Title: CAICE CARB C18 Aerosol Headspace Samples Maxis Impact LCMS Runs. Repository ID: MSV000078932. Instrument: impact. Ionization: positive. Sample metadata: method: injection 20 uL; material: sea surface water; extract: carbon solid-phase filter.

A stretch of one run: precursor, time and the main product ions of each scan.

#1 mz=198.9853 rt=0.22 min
(98.9745,999)
(110.9507,111)
(111.9878,120)
(116.9720,105)
(117.9685,122)
(131.9976,101)
(132.9576,118)
(134.9569,103)
(139.9855,105)
(142.0470,135)
(142.9573,135)
(142.9799,130)
(152.9653,113)
(161.0348,107)
(172.9551,98)
(174.9563,105)
(174.9931,113)
(177.0033,122)

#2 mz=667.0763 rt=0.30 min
(125.9880,26)
(212.9155,23)
(246.9247,23)
(309.9432,25)
(382.8230,28)
(393.9717,22)
(397.2547,23)
(416.9637,24)
(434.5001,23)
(475.9916,22)
(477.9986,23)
(493.2738,28)
(539.9977,103)
(621.5713,27)
(621.8539,25)
(622.0266,999)
(623.0317,160)
(624.0327,27)

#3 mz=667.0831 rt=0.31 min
(207.9799,30)
(331.9510,40)
(353.9515,28)
(415.9819,35)
(416.9754,31)
(445.8687,28)
(458.9903,39)
(477.9854,72)
(511.4306,34)
(540.0028,126)
(541.0077,36)
(558.0180,48)
(605.5197,37)
(613.6696,31)
(622.0265,999)
(622.3055,32)
(623.0339,142)
(624.0130,44)

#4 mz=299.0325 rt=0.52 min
(70.9234,69)
(183.0305,58)
(189.0461,122)
(196.7875,63)
(198.9947,999)
(200.0001,127)
(200.9937,602)
(201.0307,85)
(208.9874,811)
(209.9927,206)
(210.9863,470)
(211.0313,103)
(288.0788,58)

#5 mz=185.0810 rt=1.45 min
(82.1187,100)
(104.0480,190)
(105.0550,102)
(118.0634,84)
(119.0594,66)
(122.0858,131)
(131.0605,612)
(143.0583,59)
(144.0518,45)
(145.0680,91)
(149.0565,122)
(158.0739,297)
(160.1087,68)
(168.0631,116)
(185.0833,999)

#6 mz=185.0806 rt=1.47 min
(48.0420,133)
(71.9114,93)
(104.0485,108)
(130.0626,101)
(131.0608,273)
(132.0627,160)
(141.0485,98)
(158.0701,197)
(158.1171,91)
(159.0749,121)
(159.0938,101)
(185.0815,999)

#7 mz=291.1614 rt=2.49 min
(132.0689,571)
(133.0768,162)
(145.0764,473)
(159.0921,617)
(160.1038,106)
(171.0989,106)
(173.1101,305)
(184.1019,104)
(185.1038,160)
(197.1080,160)
(198.1102,148)
(213.1373,260)
(215.1199,116)
(255.1523,586)
(256.1532,202)
(273.1581,344)
(274.1642,118)
(291.1615,999)

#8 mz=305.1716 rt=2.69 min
(119.0574,79)
(131.0694,87)
(145.0737,226)
(145.0991,85)
(146.0866,100)
(159.0942,139)
(173.1101,119)
(183.0840,102)
(187.1233,235)
(192.9620,97)
(201.1065,90)
(215.1177,177)
(221.0910,93)
(229.1341,85)
(242.0683,84)
(259.0666,81)
(265.1586,119)
(305.1743,999)

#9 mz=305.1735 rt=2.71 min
(130.0628,46)
(132.0670,116)
(143.0633,51)
(145.0770,170)
(147.0894,50)
(173.1096,263)
(187.1293,53)
(192.8598,51)
(213.2379,49)
(236.1042,120)
(247.1188,52)
(252.1203,58)
(263.1273,114)
(274.1465,48)
(289.1454,338)
(290.1459,114)
(303.2436,47)
(305.1768,999)

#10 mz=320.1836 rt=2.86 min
(87.8916,92)
(110.0623,85)
(145.0753,153)
(187.1223,88)
(201.1064,90)
(211.1094,92)
(222.0885,111)
(235.0996,169)
(247.1031,136)
(248.1093,435)
(251.1366,107)
(261.1124,85)
(265.1457,90)
(274.1342,252)
(275.1306,104)
(291.1628,999)
(292.1641,375)
(303.1646,331)

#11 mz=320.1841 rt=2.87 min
(135.1184,67)
(145.0781,64)
(160.0863,59)
(173.1095,73)
(195.1114,67)
(211.1022,71)
(223.0935,59)
(235.0994,61)
(236.1071,60)
(247.1093,60)
(248.1062,134)
(274.1355,167)
(274.1860,59)
(291.1624,999)
(292.1679,251)
(303.1672,71)
(318.1717,58)
(320.1885,123)

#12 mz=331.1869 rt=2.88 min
(45.9871,84)
(59.0299,92)
(119.0639,149)
(132.0669,340)
(133.0813,90)
(145.0752,86)
(149.0584,155)
(158.0848,92)
(171.0937,98)
(184.0987,282)
(199.1246,999)
(199.9350,92)
(200.1286,200)
(213.1507,97)
(250.1224,86)
(276.1387,94)
(313.1610,119)
(331.1917,805)
